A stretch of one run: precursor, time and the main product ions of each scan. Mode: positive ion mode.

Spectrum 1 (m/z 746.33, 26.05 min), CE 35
(262.20,2)
(354.21,29)
(355.07,2)
(372.16,7)
(414.30,6)
(439.22,5)
(467.21,44)
(470.97,3)
(478.24,2)
(485.34,24)
(503.41,9)
(536.30,6)
(565.27,17)
(582.22,100)
(583.43,12)
(600.37,51)
(628.48,3)
(657.14,3)
(686.51,2)
(693.61,3)
(700.26,2)
(710.34,6)
(711.27,13)
(727.83,6)
(728.50,25)
(729.36,8)
(735.42,4)

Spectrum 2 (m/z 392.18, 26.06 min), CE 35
(119.95,5)
(165.99,30)
(167.01,3)
(227.06,100)
(245.15,2)
(279.20,13)
(279.91,3)
(293.78,3)
(354.23,4)
(374.03,5)
(375.28,3)
(384.06,2)

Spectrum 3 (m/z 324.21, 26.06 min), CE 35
(212.22,2)
(268.22,100)

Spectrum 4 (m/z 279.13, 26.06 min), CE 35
(115.81,26)
(116.55,10)
(119.79,4)
(120.98,7)
(132.04,6)
(136.16,18)
(145.88,2)
(146.55,3)
(148.77,24)
(166.22,21)
(167.01,10)
(170.84,4)
(174.85,5)
(182.18,100)
(193.08,9)
(204.87,92)
(212.99,5)
(214.43,4)
(215.24,14)
(221.48,12)
(233.17,85)
(236.25,7)
(238.18,4)
(243.22,7)
(250.89,8)
(261.02,60)
(262.13,48)
(264.31,11)
(270.33,14)

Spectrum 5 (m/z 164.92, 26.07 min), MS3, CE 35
(110.96,3)
(128.90,33)
(137.05,3)
(146.89,100)

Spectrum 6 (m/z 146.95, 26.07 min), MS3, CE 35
(68.99,100)
(71.17,41)
(100.86,7)
(118.89,18)
(128.96,55)

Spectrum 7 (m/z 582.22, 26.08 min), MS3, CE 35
(197.12,3)
(336.30,13)
(337.20,6)
(354.09,77)
(439.05,25)
(450.18,6)
(467.28,56)
(502.52,3)
(535.88,12)
(537.18,11)
(548.04,5)
(554.32,4)
(563.95,4)
(565.34,100)

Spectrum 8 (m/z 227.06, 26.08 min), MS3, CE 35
(116.01,22)
(181.01,16)
(209.04,100)

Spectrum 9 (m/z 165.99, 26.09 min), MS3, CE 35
(120.02,100)
(148.93,4)

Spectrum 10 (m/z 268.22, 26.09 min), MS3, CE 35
(184.17,4)
(197.20,2)
(212.04,100)
(252.24,8)

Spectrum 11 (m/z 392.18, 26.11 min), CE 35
(131.81,2)
(148.86,3)
(166.05,28)
(209.03,4)
(218.20,2)
(227.09,100)
(245.27,4)
(279.13,14)
(279.90,3)
(326.52,2)
(344.07,4)
(350.40,3)
(373.78,3)
(376.74,5)
(384.16,11)

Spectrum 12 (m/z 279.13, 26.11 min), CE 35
(111.01,4)
(114.29,3)
(115.99,25)
(131.79,5)
(134.95,2)
(135.93,25)
(149.01,9)
(166.93,9)
(181.98,84)
(187.21,3)
(204.80,85)
(206.95,2)
(215.11,16)
(222.76,13)
(231.19,9)
(233.17,100)
(233.94,5)
(235.04,7)
(236.14,7)
(237.16,5)
(243.42,2)
(251.11,4)
(261.23,36)
(262.12,25)

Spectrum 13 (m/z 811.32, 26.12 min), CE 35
(262.36,37)
(339.68,7)
(349.03,13)
(394.31,14)
(475.24,18)
(502.49,7)
(508.37,27)
(514.43,5)
(520.60,5)
(547.33,33)
(565.20,44)
(566.17,21)
(595.37,11)
(609.23,31)
(634.42,8)
(643.28,10)
(645.34,8)
(665.61,6)
(706.18,40)
(730.60,18)
(755.83,41)
(757.41,18)
(760.31,50)
(776.22,22)
(777.36,20)
(793.39,25)
(794.36,100)

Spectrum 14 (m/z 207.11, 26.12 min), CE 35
(88.69,5)
(129.00,15)
(133.03,52)
(145.02,25)
(151.03,100)
(161.15,9)
(165.83,17)
(178.78,41)
(184.36,17)
(188.93,69)
(198.61,75)
(201.30,2)

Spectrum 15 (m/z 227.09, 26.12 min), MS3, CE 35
(115.89,17)
(181.04,16)
(209.02,100)

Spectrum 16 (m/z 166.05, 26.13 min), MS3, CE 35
(119.95,100)
(148.99,4)

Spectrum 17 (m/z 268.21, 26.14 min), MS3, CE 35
(184.16,2)
(212.04,100)
(252.14,7)

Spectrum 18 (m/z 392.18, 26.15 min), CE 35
(119.94,7)
(166.08,62)
(209.23,4)
(227.04,100)
(245.07,2)
(279.03,9)
(374.21,2)

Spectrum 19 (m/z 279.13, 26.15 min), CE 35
(115.97,32)
(135.88,27)
(148.98,8)
(159.37,7)
(165.99,12)
(167.10,8)
(181.96,100)
(201.29,3)
(204.27,30)
(204.88,69)
(215.08,5)
(219.02,6)
(222.29,7)
(233.13,76)
(234.15,7)
(241.34,5)
(256.51,10)
(261.06,53)
(262.17,13)
(272.49,15)

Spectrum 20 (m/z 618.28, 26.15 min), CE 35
(209.76,9)
(311.27,10)
(329.09,9)
(354.09,26)
(365.38,11)
(387.44,11)
(399.75,35)
(404.26,21)
(428.07,15)
(453.19,52)
(454.28,13)
(456.38,9)
(470.52,12)
(472.22,68)
(475.89,11)
(488.44,17)
(500.44,45)
(504.21,23)
(511.23,16)
(520.38,11)
(523.73,31)
(528.37,19)
(534.92,22)
(544.02,18)
(546.91,18)
(554.63,29)
(559.87,8)
(571.73,44)
(583.79,28)
(588.11,14)
(592.43,11)
(600.08,100)
(602.81,23)
(605.89,83)
(608.96,42)
(609.57,98)

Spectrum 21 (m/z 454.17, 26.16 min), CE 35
(209.03,11)
(217.97,19)
(227.18,100)
(228.16,26)
(272.09,9)
(289.15,17)
(319.13,7)
(342.12,12)
(382.44,7)
(392.11,11)
(422.29,25)
(422.96,22)
(436.09,6)
(444.83,14)

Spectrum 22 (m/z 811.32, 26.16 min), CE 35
(229.16,4)
(289.78,3)
(314.32,7)
(354.20,9)
(394.36,6)
(400.53,4)
(417.32,5)
(449.94,4)
(464.13,3)
(476.35,2)
(490.29,3)
(530.25,10)
(537.21,4)
(547.20,20)
(548.16,8)
(565.40,54)
(575.55,4)
(578.46,7)
(595.10,3)
(600.49,9)
(623.36,3)
(634.45,13)
(660.07,6)
(661.44,9)
(662.29,16)
(679.33,61)
(724.08,2)
(732.34,3)
(758.14,4)
(759.24,28)
(760.37,25)
(776.31,33)
(777.40,20)
(792.35,10)
(793.30,54)
(794.36,100)

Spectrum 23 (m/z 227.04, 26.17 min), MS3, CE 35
(115.98,25)
(181.13,16)
(209.12,100)

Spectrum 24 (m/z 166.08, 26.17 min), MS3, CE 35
(120.00,100)
(147.86,2)
(148.98,5)

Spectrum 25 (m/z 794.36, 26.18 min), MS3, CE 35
(268.13,7)
(400.03,13)
(401.29,15)
(429.31,11)
(446.47,7)
(491.32,33)
(508.97,4)
(516.05,6)
(530.20,17)
(543.08,3)
(544.26,14)
(547.91,4)
(557.57,3)
(561.27,8)
(564.09,11)
(565.13,49)
(574.76,7)
(578.09,9)
(581.24,3)
(606.38,4)
(608.84,5)
(609.45,13)
(613.36,4)
(627.71,4)
(644.51,6)
(662.18,35)
(662.79,9)
(676.59,5)
(679.18,13)
(732.47,10)
(758.38,16)
(759.34,34)
(760.33,37)
(776.48,100)
(777.54,68)
(779.46,41)

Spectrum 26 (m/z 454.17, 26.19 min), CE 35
(165.95,78)
(174.99,17)
(211.31,100)
(227.09,35)
(228.29,78)
(264.40,11)
(271.19,37)
(289.03,18)
(307.05,64)
(339.44,23)
(355.46,50)
(435.79,34)
(438.13,17)
(445.86,77)
(446.69,88)

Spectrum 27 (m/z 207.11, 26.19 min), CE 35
(88.85,9)
(133.05,35)
(144.92,23)
(146.99,5)
(151.05,100)
(161.01,10)
(163.00,2)
(166.08,2)
(178.85,30)
(186.47,3)
(189.02,43)
(190.95,3)
(198.49,5)

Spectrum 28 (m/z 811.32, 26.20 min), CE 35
(359.53,3)
(394.30,3)
(468.43,4)
(502.55,3)
(508.44,6)
(520.47,4)
(530.32,6)
(537.35,5)
(547.46,6)
(548.27,17)
(552.25,6)
(565.36,100)
(595.08,10)
(617.39,4)
(626.97,10)
(644.03,22)
(645.13,9)
(660.84,11)
(661.50,11)
(662.35,10)
(679.23,63)
(680.13,3)
(696.32,4)
(724.09,4)
(742.30,9)
(757.39,3)
(759.28,20)
(760.21,22)
(766.26,4)
(768.08,9)
(775.60,7)
(776.37,26)
(777.42,29)
(792.62,10)
(793.47,26)
(794.42,98)

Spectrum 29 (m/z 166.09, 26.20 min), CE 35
(120.06,14)
(120.96,100)
(148.90,3)
(150.02,11)

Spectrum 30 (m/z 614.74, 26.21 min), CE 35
(199.26,5)
(219.47,4)
(261.14,7)
(266.94,8)
(326.26,23)
(334.17,17)
(350.79,38)
(368.50,16)
(389.23,8)
(395.25,59)
(415.14,6)
(425.19,19)
(429.35,13)
(449.03,11)
(449.85,10)
(451.15,12)
(463.38,49)
(464.07,8)
(469.20,23)
(478.25,24)
(482.29,36)
(484.45,15)
(486.57,6)
(496.51,26)
(525.56,43)
(526.52,35)
(532.06,42)
(533.45,41)
(553.22,11)
(563.97,53)
(576.37,48)
(577.90,12)
(579.62,17)
(592.24,42)
(596.49,22)
(602.75,100)

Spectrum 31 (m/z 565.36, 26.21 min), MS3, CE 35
(217.13,24)
(229.59,26)
(302.39,18)
(303.66,22)
(349.13,18)
(370.37,16)
(400.18,96)
(405.53,30)
(416.26,23)
(418.54,9)
(450.32,8)
(465.96,24)
(467.93,21)
(473.25,12)
(501.86,9)
(503.30,6)
(519.56,30)
(520.34,68)
(521.51,22)
(529.38,60)
(530.50,47)
(537.06,100)
(547.25,36)
(548.23,97)

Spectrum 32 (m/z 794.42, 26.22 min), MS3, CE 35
(261.91,10)
(345.46,11)
(364.16,11)
(377.54,6)
(383.20,3)
(418.44,9)
(446.49,4)
(450.50,16)
(457.69,4)
(486.19,7)
(503.14,16)
(520.24,16)
(544.16,9)
(547.81,14)
(564.83,33)
(565.52,32)
(578.46,15)
(606.23,14)
(627.26,13)
(634.00,13)
(644.36,17)
(645.21,7)
(662.22,21)
(672.31,5)
(679.58,5)
(680.45,14)
(690.57,2)
(693.09,5)
(706.17,3)
(716.33,6)
(740.21,6)
(741.33,14)
(759.02,9)
(760.38,28)
(776.51,24)
(777.52,100)

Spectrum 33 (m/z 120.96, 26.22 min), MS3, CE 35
(92.03,14)
(93.00,15)
(93.97,100)
(102.88,5)
(103.92,22)
(120.83,7)

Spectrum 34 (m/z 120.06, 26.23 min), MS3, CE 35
(90.88,100)

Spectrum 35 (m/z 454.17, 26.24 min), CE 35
(166.02,12)
(181.15,11)
(208.86,13)
(210.06,3)
(227.12,36)
(228.04,6)
(232.84,5)
(271.35,6)
(288.94,100)
(301.43,13)
(339.17,19)
(340.34,4)
(348.10,5)
(390.96,3)
(409.04,10)
(435.83,5)
(436.59,8)
(441.74,14)
(444.95,8)

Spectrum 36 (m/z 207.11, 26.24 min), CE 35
(83.98,6)
(89.11,11)
(108.96,4)
(119.84,21)
(122.38,3)
(132.97,55)
(145.14,16)
(151.05,100)
(161.03,3)
(166.18,4)
(178.74,22)
(189.01,17)

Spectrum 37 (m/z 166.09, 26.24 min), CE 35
(120.04,16)
(120.96,100)
(148.88,2)
(149.92,10)

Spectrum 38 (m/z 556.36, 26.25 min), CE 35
(210.12,20)
(268.02,18)
(310.69,3)
(317.27,4)
(379.26,8)
(391.20,100)
(394.48,6)
(414.50,37)
(436.93,14)
(466.23,6)
(467.48,57)
(474.40,25)
(515.02,12)
(518.68,32)
(520.23,29)
(524.74,22)
(539.25,10)

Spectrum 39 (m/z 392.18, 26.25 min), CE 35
(121.17,3)
(166.08,100)
(166.97,37)
(227.09,96)
(228.15,93)
(263.86,3)
(279.18,9)
(291.13,12)
(375.46,11)
(376.67,5)

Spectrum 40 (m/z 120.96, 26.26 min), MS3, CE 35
(93.05,100)
(93.89,44)
(103.94,50)

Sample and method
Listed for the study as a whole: food metagenome, blank sample
Instrument: LTQ-FT (Thermo Fisher Scientific)
Sample: food: Pork hum; organism: food metagenome
Dataset: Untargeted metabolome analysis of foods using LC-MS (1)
